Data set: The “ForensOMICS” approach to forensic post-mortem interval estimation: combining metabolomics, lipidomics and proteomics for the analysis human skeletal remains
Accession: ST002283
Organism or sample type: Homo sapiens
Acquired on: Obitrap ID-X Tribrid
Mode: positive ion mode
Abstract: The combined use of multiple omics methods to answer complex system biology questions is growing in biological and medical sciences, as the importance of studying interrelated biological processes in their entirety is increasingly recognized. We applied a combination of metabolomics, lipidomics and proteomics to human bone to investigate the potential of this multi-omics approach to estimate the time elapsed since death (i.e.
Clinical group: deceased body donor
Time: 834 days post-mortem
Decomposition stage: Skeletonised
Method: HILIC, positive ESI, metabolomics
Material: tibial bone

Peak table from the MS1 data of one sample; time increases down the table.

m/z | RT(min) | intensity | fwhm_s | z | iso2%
365.179 | 4.24 | 1.2e5 | 5 | - | -
660.984 | 4.24 | 1.2e5 | 6 | - | -
583.074 | 4.24 | 1.1e5 | 3 | - | -
568.398 | 4.24 | 1.0e5 | 4 | - | -
538.343 | 4.24 | 9.5e4 | 9 | - | -
690.994 | 4.24 | 9.2e4 | 3 | - | -
371.227 | 4.24 | 9.1e4 | 8 | - | -
240.095 | 4.24 | 8.4e4 | 10 | - | -
300.154 | 4.24 | 8.2e4 | 15 | - | -
139.047 | 4.24 | 8.2e4 | 6 | - | -
577.866 | 4.24 | 8.2e4 | 6 | - | -
721.504 | 4.24 | 8.0e4 | 8 | - | -
337.148 | 4.24 | 7.4e4 | 8 | - | -
424.362 | 4.24 | 7.3e4 | 8 | - | -
464.430 | 4.24 | 7.2e4 | 9 | - | -
910.120 | 4.24 | 7.1e4 | 5 | - | -
880.612 | 4.24 | 7.0e4 | 8 | - | -
537.534 | 4.24 | 7.0e4 | 6 | - | -
315.165 | 4.24 | 6.7e4 | 6 | - | -
469.861 | 4.24 | 6.7e4 | 6 | - | -
848.512 | 4.24 | 6.6e4 | 8 | - | -
556.440 | 4.24 | 6.6e4 | 8 | - | -
754.472 | 4.24 | 6.4e4 | 8 | - | -
583.743 | 4.24 | 6.3e4 | 6 | - | -
533.841 | 4.24 | 6.1e4 | 9 | - | -
888.108 | 4.24 | 6.0e4 | 11 | - | -
305.302 | 4.24 | 5.8e4 | 6 | - | -
539.716 | 4.24 | 5.6e4 | 5 | - | -
353.181 | 4.24 | 5.3e4 | 3 | - | -
346.276 | 4.24 | 5.2e4 | 87 | - | -
776.483 | 4.24 | 5.1e4 | 5 | - | -
356.192 | 4.25 | 1.0e5 | 11 | - | -
152.081 | 4.25 | 7.5e4 | 5 | - | -
924.137 | 4.25 | 6.5e4 | 7 | - | -
464.298 | 4.25 | 5.7e4 | 7 | - | -
110.060 | 4.26 | 1.2e5 | 6 | - | -
792.059 | 4.28 | 3.4e5 | 11 | - | -
563.401 | 4.28 | 1.8e5 | 8 | - | -
599.879 | 4.28 | 1.0e5 | 5 | - | -
165.102 | 4.28 | 9.6e4 | 5 | - | -
822.571 | 4.28 | 8.8e4 | 4 | - | -
688.432 | 4.28 | 8.4e4 | 3 | - | -
343.197 | 4.28 | 7.0e4 | 6 | - | -
732.459 | 4.28 | 6.0e4 | 11 | - | -
266.110 | 4.28 | 5.5e4 | 10 | - | -
844.583 | 4.28 | 5.1e4 | 4 | - | -
114.102 | 4.29 | 3.5e5 | 5 | - | -
491.373 | 4.29 | 2.0e5 | 19 | - | -
194.117 | 4.29 | 1.7e5 | 6 | - | -
602.441 | 4.29 | 1.5e5 | 13 | - | -
578.412 | 4.29 | 1.4e5 | 5 | - | -
184.107 | 4.29 | 1.3e5 | 4 | - | -
607.428 | 4.29 | 1.1e5 | 5 | - | -
238.118 | 4.29 | 1.1e5 | 5 | - | -
294.105 | 4.29 | 9.4e4 | 4 | - | -
272.123 | 4.29 | 7.8e4 | 5 | - | -
666.466 | 4.29 | 6.5e4 | 8 | - | -
157.060 | 4.29 | 6.3e4 | 11 | - | -
494.317 | 4.29 | 6.2e4 | 5 | - | -
209.139 | 4.29 | 5.9e4 | 6 | - | -
278.110 | 4.29 | 5.8e4 | 4 | - | -
178.122 | 4.29 | 5.5e4 | 6 | - | -
126.102 | 4.30 | 5.3e4 | 5 | - | -
414.234 | 4.30 | 5.2e4 | 12 | - | -
214.118 | 4.31 | 7.9e4 | 5 | - | -
455.260 | 4.31 | 6.3e4 | 7 | - | -
236.100 | 4.32 | 8.4e4 | 5 | - | -
115.086 | 4.32 | 6.4e4 | 5 | - | -
284.159 | 4.32 | 5.6e4 | 8 | - | -
111.091 | 4.33 | 1.3e5 | 11 | - | -
311.134 | 4.33 | 7.7e4 | 6 | - | -
252.095 | 4.33 | 7.6e4 | 4 | - | -
166.086 | 4.34 | 1.3e5 | 5 | - | -
335.216 | 4.34 | 7.0e4 | 5 | - | -
236.127 | 4.35 | 9.6e4 | 6 | - | -
281.123 | 4.35 | 9.1e4 | 6 | - | -
184.096 | 4.35 | 5.5e4 | 5 | - | -
100.086 | 4.37 | 1.2e5 | 6 | - | -
136.075 | 4.37 | 5.5e4 | 7 | - | -
532.238 | 4.37 | 5.3e4 | 6 | - | -
252.108 | 4.38 | 5.9e4 | 6 | - | -
132.101 | 4.39 | 1.9e5 | 6 | - | -
115.075 | 4.39 | 1.6e5 | 6 | - | -
762.531 | 4.40 | 1.4e5 | 8 | 1 | -
158.092 | 4.41 | 2.1e5 | 5 | - | -
384.235 | 4.41 | 9.4e4 | 5 | - | -
459.084 | 4.42 | 1.6e5 | 3 | - | -
461.082 | 4.42 | 8.7e4 | 3 | - | -
523.046 | 4.42 | 8.1e4 | 3 | - | -
156.113 | 4.42 | 7.7e4 | 5 | - | -
562.481 | 4.42 | 7.2e4 | 5 | 1 | -
525.042 | 4.42 | 6.0e4 | 4 | - | -
363.165 | 4.42 | 5.5e4 | 8 | - | -
307.137 | 4.43 | 1.6e5 | 7 | - | -
285.155 | 4.43 | 1.6e5 | 7 | 1 | -
208.107 | 4.43 | 1.3e5 | 5 | - | -
371.192 | 4.43 | 9.7e4 | 6 | - | -
268.128 | 4.43 | 9.4e4 | 9 | - | -
211.107 | 4.43 | 5.4e4 | 7 | - | -
238.058 | 4.45 | 9.3e4 | 5 | - | -
296.043 | 4.45 | 7.0e4 | 4 | - | -
172.107 | 4.45 | 6.5e4 | 8 | - | -
245.160 | 4.45 | 5.8e4 | 5 | - | -
126.066 | 4.46 | 1.6e5 | 6 | - | -
128.081 | 4.47 | 1.1e5 | 5 | - | -
286.175 | 4.47 | 1.0e5 | 6 | - | -
155.081 | 4.47 | 1.0e5 | 7 | - | -
369.176 | 4.47 | 5.6e4 | 10 | - | -
350.180 | 4.48 | 6.2e4 | 5 | - | -
271.175 | 4.50 | 2.3e5 | 4 | - | -
755.529 | 4.51 | 3.5e5 | 8 | - | -
814.072 | 4.51 | 3.5e5 | 7 | - | -
129.065 | 4.51 | 3.0e5 | 5 | - | -
329.192 | 4.51 | 2.9e5 | 3 | - | -
197.091 | 4.51 | 2.7e5 | 4 | - | -
836.085 | 4.51 | 2.6e5 | 7 | - | -
904.690 | 4.51 | 2.6e5 | 14 | - | -
687.430 | 4.51 | 2.5e5 | 3 | - | -
860.664 | 4.51 | 2.4e5 | 9 | - | -
572.430 | 4.51 | 2.4e5 | 15 | - | -
778.043 | 4.51 | 2.3e5 | 16 | - | -
535.900 | 4.51 | 2.2e5 | 20 | - | -
646.467 | 4.51 | 2.0e5 | 12 | - | -
857.596 | 4.51 | 2.0e5 | 7 | - | -
329.181 | 4.51 | 1.9e5 | 7 | - | -
772.612 | 4.51 | 1.9e5 | 9 | - | -
753.469 | 4.51 | 1.8e5 | 3 | - | -
992.742 | 4.51 | 1.7e5 | 9 | - | -
621.893 | 4.51 | 1.6e5 | 3 | - | -
316.197 | 4.51 | 1.6e5 | 5 | - | -
788.607 | 4.51 | 1.4e5 | 9 | - | -
744.581 | 4.51 | 1.2e5 | 3 | - | -
949.720 | 4.51 | 1.2e5 | 9 | - | -
841.521 | 4.51 | 1.1e5 | 2 | - | -
203.138 | 4.51 | 1.0e5 | 6 | - | -
567.360 | 4.51 | 1.0e5 | 5 | - | -
169.097 | 4.51 | 1.0e5 | 6 | - | -
506.391 | 4.51 | 1.0e5 | 3 | - | -
312.165 | 4.51 | 1.0e5 | 5 | - | -
104.070 | 4.51 | 1.0e5 | 4 | - | -
111.091 | 4.51 | 9.5e4 | 8 | - | -
253.128 | 4.51 | 9.0e4 | 5 | - | -
880.612 | 4.51 | 8.9e4 | 4 | - | -
611.386 | 4.51 | 8.5e4 | 9 | - | -
552.482 | 4.51 | 8.5e4 | 18 | - | -
456.244 | 4.51 | 8.1e4 | 6 | - | -
212.102 | 4.51 | 7.8e4 | 7 | - | -
685.563 | 4.51 | 7.7e4 | 7 | - | -
109.076 | 4.51 | 7.5e4 | 6 | - | -
110.060 | 4.51 | 7.1e4 | 6 | - | -
309.095 | 4.51 | 7.1e4 | 5 | - | -
202.118 | 4.51 | 6.9e4 | 5 | - | -
924.136 | 4.51 | 6.9e4 | 13 | - | -
612.759 | 4.51 | 6.8e4 | 3 | - | -
735.020 | 4.51 | 6.8e4 | 4 | 2 | -
114.066 | 4.51 | 6.7e4 | 5 | - | -
397.207 | 4.51 | 6.7e4 | 15 | - | -
566.426 | 4.51 | 6.5e4 | 5 | - | -
242.113 | 4.51 | 6.4e4 | 18 | - | -
722.508 | 4.51 | 6.3e4 | 4 | - | -
356.228 | 4.51 | 6.2e4 | 4 | - | -
299.170 | 4.51 | 6.2e4 | 8 | - | -
483.407 | 4.51 | 6.1e4 | 12 | - | -
554.392 | 4.51 | 5.9e4 | 9 | - | -
655.077 | 4.51 | 5.8e4 | 5 | - | -
641.537 | 4.51 | 5.7e4 | 3 | - | -
716.435 | 4.51 | 5.6e4 | 12 | - | -
622.394 | 4.51 | 5.3e4 | 12 | - | -
393.209 | 4.51 | 5.3e4 | 8 | - | -
734.521 | 4.52 | 2.2e5 | 7 | 1 | -
143.081 | 4.52 | 1.4e5 | 6 | - | -
229.129 | 4.52 | 1.2e5 | 5 | - | -
213.170 | 4.53 | 1.0e5 | 5 | - | -
147.089 | 4.53 | 7.2e4 | 5 | - | -
198.123 | 4.53 | 6.9e4 | 6 | - | -
181.144 | 4.54 | 6.6e4 | 6 | - | -
651.120 | 4.54 | 5.4e4 | 16 | - | -
209.128 | 4.54 | 5.2e4 | 8 | - | -
188.102 | 4.55 | 8.6e4 | 10 | - | -
793.062 | 4.57 | 7.1e4 | 5 | - | -
660.483 | 4.58 | 3.4e5 | 40 | - | -
835.583 | 4.58 | 3.1e5 | 15 | - | -
621.391 | 4.58 | 2.4e5 | 9 | - | -
577.742 | 4.58 | 2.3e5 | 7 | - | -
114.102 | 4.58 | 2.3e5 | 5 | - | -
548.726 | 4.58 | 2.1e5 | 16 | 3 | -
534.051 | 4.58 | 1.9e5 | 6 | - | -
168.065 | 4.58 | 1.8e5 | 6 | - | -
775.482 | 4.58 | 1.8e5 | 7 | 2 | -
756.532 | 4.58 | 1.6e5 | 8 | 2 | -
721.505 | 4.58 | 1.5e5 | 5 | - | -
558.415 | 4.58 | 1.5e5 | 10 | - | -
861.667 | 4.58 | 1.5e5 | 3 | - | -
351.163 | 4.58 | 1.5e5 | 9 | - | -
797.495 | 4.58 | 1.5e5 | 3 | 1 | -
876.658 | 4.58 | 1.5e5 | 27 | - | -
567.025 | 4.58 | 1.3e5 | 11 | 3 | -
400.218 | 4.58 | 1.3e5 | 16 | - | -
817.641 | 4.58 | 1.2e5 | 8 | - | -
666.420 | 4.58 | 1.1e5 | 2 | - | -
902.124 | 4.58 | 1.1e5 | 7 | - | -
511.326 | 4.58 | 1.1e5 | 11 | - | -
820.010 | 4.58 | 1.1e5 | 2 | - | -
773.616 | 4.58 | 1.1e5 | 4 | - | -
523.668 | 4.58 | 1.1e5 | 10 | - | -
441.245 | 4.58 | 1.0e5 | 4 | - | -
565.359 | 4.58 | 9.9e4 | 11 | - | -
540.446 | 4.58 | 9.8e4 | 3 | - | -
464.298 | 4.58 | 9.7e4 | 8 | 3 | -
499.286 | 4.58 | 8.9e4 | 4 | - | -
282.155 | 4.58 | 8.8e4 | 3 | - | -
609.385 | 4.58 | 8.6e4 | 3 | - | -
644.407 | 4.58 | 8.5e4 | 3 | - | -
597.045 | 4.58 | 8.5e4 | 6 | - | -
965.715 | 4.58 | 8.4e4 | 3 | - | -
190.097 | 4.58 | 8.2e4 | 5 | - | -
708.512 | 4.58 | 8.1e4 | 6 | - | -
646.968 | 4.58 | 7.9e4 | 8 | - | -
453.245 | 4.58 | 7.6e4 | 4 | - | -
680.476 | 4.58 | 7.4e4 | 4 | - | -
354.176 | 4.58 | 7.3e4 | 6 | - | -
640.403 | 4.58 | 7.2e4 | 5 | - | -
284.170 | 4.58 | 6.9e4 | 13 | - | -
626.061 | 4.58 | 6.8e4 | 3 | - | -
166.097 | 4.58 | 6.1e4 | 4 | - | -
215.186 | 4.58 | 5.7e4 | 3 | - | -
910.122 | 4.58 | 5.7e4 | 10 | - | -
697.438 | 4.58 | 5.6e4 | 26 | - | -
651.788 | 4.58 | 5.4e4 | 12 | - | -
888.109 | 4.58 | 5.3e4 | 5 | - | -
298.186 | 4.58 | 5.3e4 | 8 | - | -
924.637 | 4.58 | 5.3e4 | 6 | - | -
789.610 | 4.58 | 5.3e4 | 7 | - | -
582.035 | 4.59 | 1.1e5 | 12 | - | -
312.154 | 4.59 | 7.0e4 | 8 | - | -
195.160 | 4.59 | 6.8e4 | 5 | - | -
382.208 | 4.59 | 5.2e4 | 6 | - | -
118.122 | 4.60 | 1.9e5 | 5 | - | -
713.008 | 4.60 | 8.1e4 | 5 | - | -
281.121 | 4.62 | 8.6e4 | 7 | - | -
636.444 | 4.62 | 8.5e4 | 9 | - | -
422.200 | 4.63 | 1.0e5 | 9 | - | -
209.091 | 4.63 | 5.8e4 | 5 | - | -
226.118 | 4.63 | 2.4e5 | 6 | - | -
244.128 | 4.63 | 1.8e5 | 7 | - | -
181.096 | 4.63 | 7.9e4 | 8 | - | -
585.334 | 4.63 | 6.5e4 | 8 | - | -
185.091 | 4.63 | 6.4e4 | 9 | - | -
637.113 | 4.63 | 6.0e4 | 5 | - | -
248.100 | 4.63 | 5.5e4 | 3 | - | -
121.076 | 4.64 | 9.2e4 | 6 | - | -
173.463 | 4.65 | 7.2e4 | 5 | - | -
292.174 | 4.66 | 6.5e4 | 8 | - | -
151.086 | 4.67 | 2.8e5 | 5 | - | -
731.957 | 4.67 | 1.6e5 | 3 | - | -
110.071 | 4.67 | 1.5e5 | 5 | - | -
687.931 | 4.67 | 1.4e5 | 5 | - | -
280.126 | 4.67 | 1.4e5 | 4 | - | -
621.768 | 4.67 | 1.3e5 | 6 | - | -
771.049 | 4.67 | 1.2e5 | 5 | - | -
479.308 | 4.67 | 1.2e5 | 5 | - | -
165.102 | 4.67 | 1.2e5 | 5 | - | -
156.076 | 4.67 | 1.0e5 | 9 | - | -
285.155 | 4.67 | 1.0e5 | 7 | - | -
307.137 | 4.67 | 9.1e4 | 8 | - | -
524.707 | 4.67 | 9.0e4 | 5 | - | -
622.439 | 4.67 | 8.7e4 | 7 | - | -
134.117 | 4.67 | 8.1e4 | 4 | - | -
158.117 | 4.67 | 7.7e4 | 6 | - | -
114.054 | 4.67 | 7.3e4 | 6 | - | -
258.144 | 4.67 | 6.8e4 | 5 | - | -
496.420 | 4.67 | 6.7e4 | 16 | - | -
655.077 | 4.67 | 6.7e4 | 6 | - | -
396.186 | 4.67 | 5.8e4 | 9 | - | -
181.058 | 4.67 | 5.7e4 | 8 | - | -
624.955 | 4.67 | 5.5e4 | 3 | - | -
254.053 | 4.68 | 1.4e5 | 5 | - | -
159.076 | 4.68 | 9.7e4 | 8 | - | -
365.143 | 4.68 | 7.9e4 | 5 | - | -
141.102 | 4.68 | 6.2e4 | 6 | - | -
113.090 | 4.69 | 3.0e5 | 3 | - | -
300.201 | 4.69 | 1.7e5 | 22 | 1 | -
413.214 | 4.69 | 6.9e4 | 4 | - | -
393.209 | 4.69 | 6.3e4 | 4 | - | -
170.092 | 4.70 | 9.4e4 | 9 | - | -
284.159 | 4.70 | 6.5e4 | 11 | - | -
377.143 | 4.71 | 3.1e5 | 5 | 1 | -
173.461 | 4.71 | 2.7e5 | 2 | - | -
325.232 | 4.71 | 2.2e5 | 8 | - | -
171.076 | 4.71 | 1.6e5 | 4 | - | -
127.086 | 4.71 | 1.6e5 | 6 | - | -
378.174 | 4.71 | 1.0e5 | 7 | - | -
339.165 | 4.71 | 1.0e5 | 23 | - | -
356.192 | 4.71 | 9.4e4 | 8 | - | -
261.155 | 4.71 | 8.5e4 | 4 | - | -
131.081 | 4.71 | 6.4e4 | 7 | - | -
365.181 | 4.71 | 6.0e4 | 8 | - | -
967.660 | 4.71 | 5.2e4 | 11 | - | -
211.118 | 4.72 | 5.6e4 | 7 | - | -
292.126 | 4.73 | 5.7e4 | 10 | - | -
363.165 | 4.74 | 1.2e5 | 8 | - | -
385.148 | 4.74 | 7.5e4 | 5 | - | -
194.067 | 4.74 | 6.7e4 | 7 | - | -
492.244 | 4.76 | 2.1e5 | 7 | 1 | -
201.134 | 4.76 | 1.9e5 | 14 | - | -
183.076 | 4.76 | 1.9e5 | 7 | - | -
329.192 | 4.76 | 7.4e4 | 6 | - | -
309.095 | 4.76 | 5.9e4 | 8 | - | -
337.148 | 4.76 | 5.8e4 | 12 | - | -
271.139 | 4.77 | 2.2e5 | 8 | 1 | -
316.197 | 4.77 | 9.5e4 | 6 | - | -
113.083 | 4.79 | 9.5e4 | 9 | - | -
119.060 | 4.80 | 1.3e5 | 6 | - | -
266.110 | 4.81 | 1.6e5 | 8 | 1 | -
243.144 | 4.81 | 7.1e4 | 6 | - | -
226.068 | 4.83 | 2.3e5 | 5 | - | -
668.480 | 4.83 | 1.8e5 | 6 | - | -
245.160 | 4.83 | 1.5e5 | 6 | - | -
145.133 | 4.83 | 1.5e5 | 8 | - | -
593.087 | 4.83 | 1.3e5 | 3 | - | -
539.048 | 4.83 | 1.2e5 | 17 | - | -
442.229 | 4.83 | 7.6e4 | 10 | - | -
295.137 | 4.83 | 7.0e4 | 7 | - | -
710.446 | 4.83 | 6.3e4 | 5 | - | -
160.086 | 4.83 | 6.0e4 | 5 | - | -
468.244 | 4.83 | 5.3e4 | 11 | - | -
311.170 | 4.84 | 1.8e5 | 6 | 1 | -
429.244 | 4.84 | 5.4e4 | 5 | - | -
863.534 | 4.85 | 5.8e4 | 28 | - | -
256.128 | 4.86 | 9.0e4 | 12 | - | -
351.163 | 4.87 | 2.8e5 | 6 | 1 | -
312.154 | 4.87 | 2.3e5 | 6 | - | -
129.078 | 4.87 | 2.1e5 | 4 | - | -
567.359 | 4.87 | 1.5e5 | 2 | 3 | -
819.508 | 4.87 | 1.4e5 | 3 | - | -
173.461 | 4.87 | 1.3e5 | 3 | - | -
241.129 | 4.87 | 1.0e5 | 9 | - | -
841.520 | 4.87 | 9.4e4 | 7 | - | -
349.182 | 4.87 | 8.0e4 | 7 | - | -
105.065 | 4.87 | 8.0e4 | 5 | - | -
480.425 | 4.87 | 7.0e4 | 12 | - | -
945.648 | 4.87 | 7.0e4 | 2 | - | -
713.007 | 4.87 | 6.1e4 | 9 | - | -
844.584 | 4.87 | 5.6e4 | 14 | - | -
167.081 | 4.87 | 5.5e4 | 10 | - | -
111.055 | 4.88 | 1.5e5 | 6 | - | -
157.097 | 4.88 | 8.8e4 | 6 | - | -
334.186 | 4.88 | 8.1e4 | 9 | - | -
208.132 | 4.88 | 6.3e4 | 7 | - | -
833.636 | 4.88 | 6.3e4 | 6 | - | -
146.153 | 4.88 | 5.6e4 | 4 | - | -
314.156 | 4.89 | 1.6e5 | 5 | - | -
274.164 | 4.89 | 6.5e4 | 8 | - | -
256.153 | 4.90 | 2.0e5 | 7 | - | -
199.107 | 4.90 | 1.8e5 | 5 | - | -
923.635 | 4.90 | 1.0e5 | 5 | - | -
245.185 | 4.90 | 9.0e4 | 14 | - | -
238.143 | 4.90 | 7.8e4 | 6 | - | -
183.112 | 4.90 | 6.4e4 | 8 | - | -
637.113 | 4.90 | 6.0e4 | 8 | - | -
155.128 | 4.90 | 6.0e4 | 6 | - | -
757.033 | 4.90 | 5.9e4 | 7 | - | -
624.955 | 4.90 | 5.9e4 | 7 | - | -
569.067 | 4.90 | 5.6e4 | 12 | - | -
252.095 | 4.92 | 2.2e5 | 7 | - | -
290.181 | 4.92 | 6.9e4 | 5 | - | -
230.113 | 4.93 | 8.4e4 | 8 | - | -
200.102 | 4.93 | 7.3e4 | 10 | - | -
352.158 | 4.93 | 6.7e4 | 7 | - | -
185.091 | 4.93 | 6.6e4 | 8 | - | -
139.086 | 4.94 | 3.3e5 | 5 | - | -
228.097 | 4.94 | 3.3e5 | 6 | 1 | -
212.102 | 4.94 | 2.5e5 | 8 | - | -
136.086 | 4.94 | 2.5e5 | 4 | - | -
245.124 | 4.94 | 2.1e5 | 7 | - | -
242.116 | 4.94 | 1.7e5 | 5 | - | -
602.441 | 4.94 | 1.6e5 | 3 | - | -
279.169 | 4.94 | 1.3e5 | 6 | - | -
174.123 | 4.94 | 1.2e5 | 3 | - | -
636.778 | 4.94 | 1.1e5 | 8 | - | -
218.138 | 4.94 | 9.5e4 | 5 | - | -
153.102 | 4.94 | 8.5e4 | 6 | - | -
154.122 | 4.94 | 8.0e4 | 6 | - | -
313.149 | 4.94 | 7.8e4 | 12 | - | -
330.176 | 4.94 | 7.1e4 | 4 | - | -
378.175 | 4.94 | 6.8e4 | 10 | - | -
426.234 | 4.94 | 6.7e4 | 6 | - | -
448.216 | 4.94 | 6.0e4 | 4 | - | -
598.417 | 4.94 | 5.4e4 | 3 | - | -
213.086 | 4.94 | 5.4e4 | 7 | - | -
287.163 | 4.96 | 1.8e5 | 4 | - | -
104.107 | 4.96 | 1.4e5 | 6 | - | -
222.019 | 4.96 | 8.9e4 | 7 | - | -
389.102 | 4.97 | 2.2e5 | 4 | - | -
572.157 | 4.97 | 1.5e5 | 5 | - | -
131.081 | 4.97 | 1.3e5 | 6 | - | -
187.107 | 4.97 | 1.2e5 | 5 | - | -
102.066 | 4.97 | 1.0e5 | 5 | - | -
269.160 | 4.97 | 9.0e4 | 5 | - | -
285.122 | 4.97 | 7.9e4 | 3 | - | -
